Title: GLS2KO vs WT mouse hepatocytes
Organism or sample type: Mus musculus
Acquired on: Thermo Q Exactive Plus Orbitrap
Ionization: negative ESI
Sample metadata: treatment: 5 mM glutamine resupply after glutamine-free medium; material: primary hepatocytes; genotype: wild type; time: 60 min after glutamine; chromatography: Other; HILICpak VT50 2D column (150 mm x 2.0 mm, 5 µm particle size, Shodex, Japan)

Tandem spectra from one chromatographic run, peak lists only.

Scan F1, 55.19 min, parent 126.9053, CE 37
126.9054: 100

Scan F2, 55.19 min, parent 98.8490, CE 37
82.9544: 100

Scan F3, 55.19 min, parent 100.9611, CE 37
84.9515: 100

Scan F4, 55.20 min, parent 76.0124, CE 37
76.0123: 100 | 62.4989: 5

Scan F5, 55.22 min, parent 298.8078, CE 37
154.6823: 42 | 126.9051: 100 | 111.3052: 44 | 97.8126: 39 | 83.8608: 47 | 73.0811: 59

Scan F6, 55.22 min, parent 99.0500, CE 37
82.9544: 100

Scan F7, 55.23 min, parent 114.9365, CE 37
114.9366: 100 | 108.2178: 2 | 53.5556: 2

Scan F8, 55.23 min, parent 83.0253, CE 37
83.0253: 100 | 76.6112: 4 | 67.9068: 4

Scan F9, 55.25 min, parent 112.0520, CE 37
112.0522: 100 | 101.3579: 11 | 91.6815: 9 | 91.5929: 11 | 66.0673: 10 | 58.9657: 12 | 52.5927: 9

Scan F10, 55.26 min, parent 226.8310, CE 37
226.8311: 100 | 187.3313: 3 | 152.3132: 2 | 127.5426: 2 | 119.4429: 2 | 99.9261: 69 | 74.4394: 2 | 72.1571: 3 | 69.3354: 2 | 68.6883: 2 | 67.5756: 2

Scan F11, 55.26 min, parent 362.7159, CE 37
362.7155: 100 | 360.2390: 6 | 299.0461: 5 | 171.2108: 6 | 152.0885: 5 | 126.9052: 71 | 116.9699: 5 | 115.0335: 5

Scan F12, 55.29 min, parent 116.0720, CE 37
116.0716: 26 | 97.3894: 32 | 92.2620: 23 | 89.9837: 25 | 71.1397: 100 | 64.5427: 25 | 64.1599: 26 | 59.8391: 27 | 54.2683: 24 | 50.6768: 22

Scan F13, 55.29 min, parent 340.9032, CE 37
319.7245: 6 | 289.4590: 6 | 239.5106: 7 | 126.9054: 100 | 115.2857: 5

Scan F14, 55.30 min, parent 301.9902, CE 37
230.2931: 4 | 193.1090: 4 | 126.9054: 100 | 123.0699: 4 | 117.0719: 4 | 100.0572: 4

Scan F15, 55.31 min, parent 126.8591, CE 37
126.9054: 100

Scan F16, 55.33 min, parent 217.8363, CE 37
217.8366: 100 | 126.9053: 54 | 118.0803: 4 | 105.9663: 4

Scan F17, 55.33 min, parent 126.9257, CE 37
127.0498: 1 | 126.9054: 100

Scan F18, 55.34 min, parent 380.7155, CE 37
380.7158: 10 | 126.9053: 100

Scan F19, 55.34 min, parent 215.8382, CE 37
215.8384: 100 | 126.9055: 44 | 91.8835: 2 | 89.4049: 2 | 86.3864: 1 | 75.8067: 1 | 72.6404: 2

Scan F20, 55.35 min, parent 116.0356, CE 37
93.1891: 95 | 80.3446: 100 | 79.7151: 96 | 67.5210: 99

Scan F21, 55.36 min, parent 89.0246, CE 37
89.0247: 100 | 86.4017: 57 | 72.5240: 85 | 71.4796: 52 | 57.7165: 65

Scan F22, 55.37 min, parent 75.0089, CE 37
75.0090: 100 | 72.9933: 7

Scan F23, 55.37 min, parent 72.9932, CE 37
72.9935: 100 | 72.2877: 26

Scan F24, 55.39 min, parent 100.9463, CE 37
100.9464: 100 | 84.9515: 4

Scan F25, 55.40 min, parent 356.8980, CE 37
126.9054: 100

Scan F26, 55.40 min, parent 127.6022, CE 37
115.0292: 85 | 91.1081: 100 | 58.9188: 88

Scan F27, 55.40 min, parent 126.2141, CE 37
73.3662: 100

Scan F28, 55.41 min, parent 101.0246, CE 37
84.9514: 100

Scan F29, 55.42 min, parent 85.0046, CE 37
85.0048: 100 | 75.4076: 16 | 68.8550: 13 | 59.2003: 14 | 58.5162: 16 | 56.6703: 13 | 54.2856: 14

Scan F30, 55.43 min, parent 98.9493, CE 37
98.9494: 100 | 82.9545: 4

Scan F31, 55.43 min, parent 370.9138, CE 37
127.4933: 8 | 126.9055: 100 | 94.8275: 6 | 93.6869: 7 | 91.4021: 7 | 78.6361: 7 | 67.8060: 7 | 51.1707: 6

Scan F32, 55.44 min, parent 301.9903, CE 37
126.9054: 100 | 102.0566: 4

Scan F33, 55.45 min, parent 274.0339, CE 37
201.9473: 7 | 98.9494: 100 | 88.6229: 6 | 78.3549: 6 | 58.7953: 7 | 56.8518: 7 | 56.3989: 6

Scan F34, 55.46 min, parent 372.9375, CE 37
126.9054: 100

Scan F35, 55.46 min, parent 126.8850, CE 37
126.9054: 100

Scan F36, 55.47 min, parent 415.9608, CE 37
126.9053: 100 | 87.2217: 2 | 84.4037: 2 | 72.4249: 4

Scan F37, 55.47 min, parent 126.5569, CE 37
127.0500: 1 | 126.9053: 100

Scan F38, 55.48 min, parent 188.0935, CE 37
188.0954: 31 | 89.3592: 20 | 72.0458: 100 | 61.1142: 22 | 54.2743: 19 | 52.2510: 19

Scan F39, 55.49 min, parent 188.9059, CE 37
126.9052: 39 | 124.8050: 18 | 97.5972: 20 | 97.3829: 25 | 79.4094: 19 | 70.8767: 39 | 70.8725: 100 | 67.8236: 21 | 60.4079: 20

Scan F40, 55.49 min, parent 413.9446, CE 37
257.6090: 4 | 126.9052: 100 | 108.4317: 4 | 80.6103: 3 | 64.4061: 3 | 60.7653: 3
